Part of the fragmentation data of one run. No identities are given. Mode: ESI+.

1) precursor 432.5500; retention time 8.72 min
**major (> 20 %)** 132.9885, 415.2523
**minor (≤ 20 %)** 114.0692, 132.0345, 318.6638, 320.9473, 322.8008, 396.2975, 397.2949

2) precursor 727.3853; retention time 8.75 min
**major (> 20 %)** 667.4114, 669.3411, 709.1910
**minor (≤ 20 %)** 295.2492, 427.1639, 428.2019, 483.0803, 495.4174, 539.2443, 558.8468, 589.5606, 609.3041, 612.3204, 627.3511, 641.4172, 645.1483, 651.5305, 653.5341, 664.2796, 666.4985, 668.2657, 671.4244, 682.7272, 683.4629, 690.3370, 691.3558, 710.0294, 718.4269

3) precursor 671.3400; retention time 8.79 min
**major (> 20 %)** 181.0263, 313.1205, 314.1239, 369.1833, 370.1865, 371.1892, 558.2111, 559.2134, 614.2734, 615.2761, 671.3389
**minor (≤ 20 %)** 182.0297, 189.0311, 197.0573, 227.0472, 245.0942, 246.0972, 283.1099, 284.1134, 285.1161, 315.1258, 363.1722, 419.2357, 557.2065, 575.3494, 613.2682

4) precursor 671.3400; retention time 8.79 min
**major (> 20 %)** 614.4413, 615.2882
**minor (≤ 20 %)** 369.2386, 370.2301, 558.2485, 559.2581, 575.3937, 593.3468, 613.6324, 639.3346, 653.3926

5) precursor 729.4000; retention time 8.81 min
**major (> 20 %)** 671.3583
**minor (≤ 20 %)** 669.3510, 670.5206, 711.5632, 729.3933

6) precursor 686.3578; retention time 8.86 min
**major (> 20 %)** 90.0329, 105.0896, 124.0911, 133.0863, 138.0490, 177.7975, 283.0185, 291.2225, 301.2125, 354.0148, 404.3791, 496.2801, 523.4601, 583.4674

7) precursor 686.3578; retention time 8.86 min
**major (> 20 %)** 668.5222, 669.4787
**minor (≤ 20 %)** 265.1650, 341.1540, 429.1617, 430.2651, 431.1050, 459.2889, 477.5093, 496.1663, 535.5209, 601.2200, 602.1369, 610.5343, 613.6586, 625.4661, 626.4969, 628.4656, 629.4487, 641.4122, 643.1190, 648.4824, 650.3725, 651.4303, 654.5814, 656.5867, 660.3636, 667.7308

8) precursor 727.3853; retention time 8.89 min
**major (> 20 %)** 642.2791, 651.5102, 667.3806, 668.4299, 669.3470, 709.5053
**minor (≤ 20 %)** 184.0829, 351.0941, 397.7026, 416.2646, 482.7270, 519.9150, 523.8730, 546.1895, 573.5037, 584.3632, 592.5159, 601.2697, 607.9080, 615.3766, 623.3394, 640.3185, 661.4021, 672.4480, 691.3131, 695.4540, 701.5297, 710.5926

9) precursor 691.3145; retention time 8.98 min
**major (> 20 %)** 184.1800, 631.3787, 633.4502, 673.4384, 674.5052
**minor (≤ 20 %)** 413.1493, 434.2767, 435.1744, 485.4142, 543.3696, 546.7632, 561.4491, 597.4897, 603.4053, 606.0291, 607.1725, 609.4038, 615.4574, 617.6207, 628.3070, 629.2382, 634.4725, 647.6085, 655.5508, 656.4386, 659.3641, 661.5134, 672.2675

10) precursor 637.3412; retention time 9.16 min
**major (> 20 %)** 353.1884, 525.2237, 581.2847, 637.3442
**minor (≤ 20 %)** 165.0315, 241.0632, 297.1257, 393.0877, 525.1575

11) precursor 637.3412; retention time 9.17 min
**major (> 20 %)** 581.2819
**minor (≤ 20 %)** 353.2210, 525.2090, 637.3500

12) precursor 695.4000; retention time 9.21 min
**major (> 20 %)** 637.3428, 695.3954
**minor (≤ 20 %)** 353.1884, 581.2798

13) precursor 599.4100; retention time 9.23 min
**major (> 20 %)** 219.1745, 220.1780, 221.1813
**minor (≤ 20 %)** 133.0859, 177.1121, 313.1195, 543.1918

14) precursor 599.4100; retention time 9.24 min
**major (> 20 %)** 219.1471, 220.1388, 221.1472, 581.4785, 582.3340
**minor (≤ 20 %)** 525.4899, 526.3597, 539.3307, 540.3299, 541.2453, 543.2292, 555.0228, 580.7989, 590.7592

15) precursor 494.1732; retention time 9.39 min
**major (> 20 %)** 283.2635
**minor (≤ 20 %)** 95.0859, 109.1010, 121.1007, 134.0908, 196.0714, 220.2204, 295.2295, 419.9288, 450.3482

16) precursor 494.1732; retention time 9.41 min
**major (> 20 %)** 476.3560, 477.3135
**minor (≤ 20 %)** 283.2977, 409.0182, 434.1642, 435.2049, 436.2804, 448.8380, 475.3523

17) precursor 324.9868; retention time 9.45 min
**major (> 20 %)** 114.0278, 265.1560, 267.1909, 296.3133, 297.2463, 307.1490
**minor (≤ 20 %)** 109.1438, 115.1368, 123.0798, 165.1799, 177.1625, 179.0740, 181.1356, 193.1721, 197.1497, 209.1549, 211.2405, 237.1652, 251.0997, 253.1600, 261.0861, 269.1573, 279.2553, 281.1090, 283.1058, 289.2686, 293.2032, 306.1132

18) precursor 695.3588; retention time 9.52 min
**major (> 20 %)** 184.0312, 185.1138, 364.9536, 535.2371, 607.5596, 610.1967, 619.3294, 621.3300, 635.4482, 637.2926, 651.3269, 659.3112, 676.7772, 677.4017
**minor (≤ 20 %)** 349.0896, 359.3565, 377.1972, 397.3346, 405.1477, 545.5118, 554.5878, 565.3929, 566.9935, 632.5783, 638.9926, 656.8312, 663.9052, 678.3438

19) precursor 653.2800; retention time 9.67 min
**major (> 20 %)** 541.1585, 597.2216, 653.2835
**minor (≤ 20 %)** 329.0981, 385.1606, 409.0644

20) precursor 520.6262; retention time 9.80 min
**major (> 20 %)** 462.4890, 502.3292, 503.3565
**minor (≤ 20 %)** 370.9554, 430.7687, 435.1700, 436.1602, 439.1561, 459.2548, 460.3837, 461.2676, 463.1822, 476.2814, 477.2676, 484.3351, 485.2729, 488.3230, 511.7419, 512.4483

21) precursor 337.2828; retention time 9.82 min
**major (> 20 %)** 262.2230, 277.1620, 319.1822
**minor (≤ 20 %)** 121.1306, 139.1357, 165.0863, 169.1724, 177.1906, 179.1567, 193.1643, 211.0694, 221.1053, 223.1776, 225.2299, 235.0712, 237.2324, 249.2101, 251.2534, 253.0825, 259.2015, 263.2471, 265.1775, 275.1282, 279.1724, 291.1713, 295.1780, 301.3034, 320.1956

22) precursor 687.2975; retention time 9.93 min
**major (> 20 %)** 331.0868, 387.1499, 575.1741, 631.2367, 687.2996
**minor (≤ 20 %)** 198.9927, 519.1111

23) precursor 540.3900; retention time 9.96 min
**major (> 20 %)** 104.1070, 184.0736, 185.0772, 186.0780, 540.3934
**minor (≤ 20 %)** 105.1103, 522.3831

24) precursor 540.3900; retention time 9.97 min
**major (> 20 %)** 184.0773, 521.4702, 522.4080
**minor (≤ 20 %)** 185.0576, 186.0861, 520.4363, 523.4441

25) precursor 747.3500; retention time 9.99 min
**major (> 20 %)** 688.3984, 689.3396, 729.4068, 739.2085
**minor (≤ 20 %)** 184.0394, 265.2540, 273.7171, 309.2099, 353.1598, 399.9127, 506.2346, 547.2727, 561.0777, 613.0988, 618.3104, 635.1381, 644.1181, 662.3868, 670.2704, 686.5623, 687.4206, 690.2991, 709.0544, 711.2264, 715.5511, 716.7977, 730.5265

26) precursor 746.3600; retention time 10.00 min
**major (> 20 %)** 687.2955, 688.3177, 728.5768, 729.5353
**minor (≤ 20 %)** 184.0997, 502.1794, 547.3323, 560.4196, 576.4064, 643.1689, 645.3890, 657.4445, 661.3843, 668.5925, 669.5812, 678.9542, 684.5989, 685.4965, 686.4634, 689.2910, 702.1659, 710.1923, 727.8349

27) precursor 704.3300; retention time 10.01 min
**major (> 20 %)** 687.3625, 695.3150, 696.0814
**minor (≤ 20 %)** 356.1351, 569.1492, 648.3613, 686.7059

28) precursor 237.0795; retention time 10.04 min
**major (> 20 %)** 179.1936, 219.2553
**minor (≤ 20 %)** 135.1363, 149.0576, 152.1820, 159.1129, 173.1794, 177.1485, 180.2106, 191.1449, 196.1630, 201.2574, 205.2510, 220.1109

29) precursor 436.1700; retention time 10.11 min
**major (> 20 %)** 387.1002, 418.9205
**minor (≤ 20 %)** 237.0732, 239.0809, 386.2192, 404.3753

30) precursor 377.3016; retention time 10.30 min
**major (> 20 %)** 235.0648, 261.0436, 279.0542
**minor (≤ 20 %)** 121.1008, 289.1372

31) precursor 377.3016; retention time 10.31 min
**major (> 20 %)** 85.0507, 92.1202, 132.0575, 195.1058, 317.0301, 319.2716, 359.2490, 360.3017
**minor (≤ 20 %)** 86.1171, 102.1318, 111.1281, 113.1254, 131.1413, 133.0926, 177.0179, 223.2431, 233.1500, 247.0692, 261.1447, 289.2289, 301.2578, 303.2043, 315.2101, 321.2623, 333.1222, 335.2512, 341.2100, 349.7098

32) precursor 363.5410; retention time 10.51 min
**major (> 20 %)** 90.1263, 108.9830, 126.8420, 141.9161, 206.2120, 215.0923

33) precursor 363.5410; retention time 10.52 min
**major (> 20 %)** 99.1328, 123.1198, 149.0889, 195.1540, 247.0751, 257.1104, 265.2086, 287.2755, 303.1441, 305.1484, 307.1563, 319.1731, 327.2584
**minor (≤ 20 %)** 177.1108, 181.1802, 205.1391, 209.1514, 239.2091, 263.1766, 275.1098, 281.2614, 304.1216, 306.0641, 309.1749, 321.2298, 322.8599, 331.2972, 332.9535

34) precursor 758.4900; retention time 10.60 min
**major (> 20 %)** 374.2030, 505.1406, 741.4636
**minor (≤ 20 %)** 281.1872, 309.2290, 407.2452, 429.0798, 502.9295, 539.1940, 646.4437, 673.1713, 674.1478, 683.2469, 690.5598, 695.3024, 696.2235, 697.3900, 698.3257, 699.3154, 700.3588, 701.3561, 702.4338, 714.1869, 715.1323, 720.1619, 739.5397, 740.5635

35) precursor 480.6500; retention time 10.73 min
**major (> 20 %)** 134.1339, 480.6503
**minor (≤ 20 %)** 133.1276, 162.1431, 163.1493, 167.9941, 180.1759

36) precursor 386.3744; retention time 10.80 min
**major (> 20 %)** 331.2074, 350.2444, 351.2449, 368.2900, 369.2524
**minor (≤ 20 %)** 95.1129, 123.1118, 132.9410, 149.1698, 157.1661, 158.0057, 171.1607, 181.1766, 183.2037, 205.2282, 207.1732, 213.2561, 225.2328, 239.1299, 255.1751, 282.3256, 283.1893, 291.3609, 319.2706, 323.1595, 326.3208, 370.3110, 382.1520

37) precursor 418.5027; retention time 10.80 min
**major (> 20 %)** 376.4563, 377.4597
**minor (≤ 20 %)** 116.0529, 172.1160, 357.4409

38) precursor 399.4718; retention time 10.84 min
**major (> 20 %)** 299.1248, 311.2834, 381.2245
**minor (≤ 20 %)** 115.0883, 146.0530, 195.1598, 199.1213, 255.2092, 267.1532, 269.0702, 300.1717, 339.2555, 343.2697, 353.2927, 357.3582, 363.2401, 376.4610, 382.3337

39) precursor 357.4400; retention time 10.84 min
**major (> 20 %)** 357.4402
**minor (≤ 20 %)** 356.3505, 356.4344, 357.1480, 357.3468

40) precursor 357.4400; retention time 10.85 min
**major (> 20 %)** 269.1438, 297.1672, 311.2506, 321.3619, 339.2771
**minor (≤ 20 %)** 113.1505, 169.2133, 187.1226, 193.0931, 197.2068, 209.1333, 223.2113, 225.0982, 233.2690, 238.9512, 245.1739, 247.1527, 251.2103, 273.1244, 283.2496, 295.1161, 298.1817, 299.0950, 300.8718, 310.2869, 315.3403, 325.3593, 340.2514

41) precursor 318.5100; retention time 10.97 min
**major (> 20 %)** 108.1386, 124.1478, 127.1650
**minor (≤ 20 %)** 150.1792, 153.1900, 271.3398

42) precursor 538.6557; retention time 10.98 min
**major (> 20 %)** 132.0960, 132.1182, 146.1117, 206.1552
**minor (≤ 20 %)** 131.1120, 238.1815

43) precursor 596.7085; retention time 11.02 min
**major (> 20 %)** 537.6226, 538.7083, 578.3760, 579.3363
**minor (≤ 20 %)** 278.8778, 353.3202, 409.2620, 467.2766, 509.2790, 511.1891, 519.2577, 521.2729, 536.3653, 553.1184, 560.2685, 561.2979, 580.6564, 587.9170

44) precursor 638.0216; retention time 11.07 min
**major (> 20 %)** 133.0858, 329.2449, 330.2474, 331.2488, 393.0880, 525.1803, 526.1851, 581.2406, 582.2460
**minor (≤ 20 %)** 92.9315, 189.8237, 263.2464, 292.1389, 298.1429, 329.8355, 329.8569, 337.0258, 470.1324

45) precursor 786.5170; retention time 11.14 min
**major (> 20 %)** 311.3687, 350.2148, 467.3187, 468.2328, 568.3965, 629.4392, 701.1853, 701.9952, 705.5255, 709.5898, 710.5923, 726.3698, 727.5084, 728.5058, 754.6301, 768.5797, 769.6609
**minor (≤ 20 %)** 502.2081, 505.4233, 636.4044, 643.0642, 673.2538, 704.5619, 720.7086, 723.5699, 742.3560, 748.4971, 751.4486

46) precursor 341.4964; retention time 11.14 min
**major (> 20 %)** 156.9790, 158.9954, 170.9957, 173.0101, 181.0542, 183.0634, 185.0112, 209.0783, 267.1180, 324.9867
**minor (≤ 20 %)** 111.0439, 146.9081, 175.8752, 275.8542, 281.8018

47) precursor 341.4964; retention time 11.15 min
**major (> 20 %)** 209.1028, 253.1034, 281.2216, 323.1490
**minor (≤ 20 %)** 137.1490, 139.0644, 159.1704, 164.2052, 169.0843, 171.0974, 173.0345, 183.0167, 187.0862, 195.1583, 211.2104, 223.0532, 237.1680, 241.1362, 243.0985, 255.1708, 257.0570, 267.2391, 271.0793, 285.1735, 295.2481, 299.2968, 305.2812, 324.3134

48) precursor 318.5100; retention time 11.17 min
**major (> 20 %)** 92.1076, 125.0815, 137.0880, 206.2553, 218.8710, 278.7100, 299.8483, 301.2527

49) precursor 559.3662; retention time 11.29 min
**major (> 20 %)** 499.3186, 503.3938, 540.8917, 541.5106, 542.5129
**minor (≤ 20 %)** 179.1313, 196.9741, 241.0459, 255.2671, 367.3189, 371.3858, 373.1797, 385.1882, 387.4089, 427.3103, 441.1834, 471.1255, 474.4457, 483.3899, 485.4557, 500.5198, 501.2262, 515.4291, 523.2583, 524.3819, 527.3576, 550.2270, 551.0118

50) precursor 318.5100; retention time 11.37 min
**major (> 20 %)** 92.0851, 110.1394, 138.0936, 282.8621, 301.3315
**minor (≤ 20 %)** 125.1606, 134.1275, 141.0923, 157.1811, 205.1368, 249.2534, 258.9477, 276.1553, 314.3748

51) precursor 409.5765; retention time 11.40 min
**major (> 20 %)** 109.1289, 376.6507

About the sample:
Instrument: LTQ Velos ETD
This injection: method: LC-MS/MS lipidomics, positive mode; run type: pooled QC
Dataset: Undiagnosed Disease Network Study Results, CSF lipidomics and metabolomics
Accession: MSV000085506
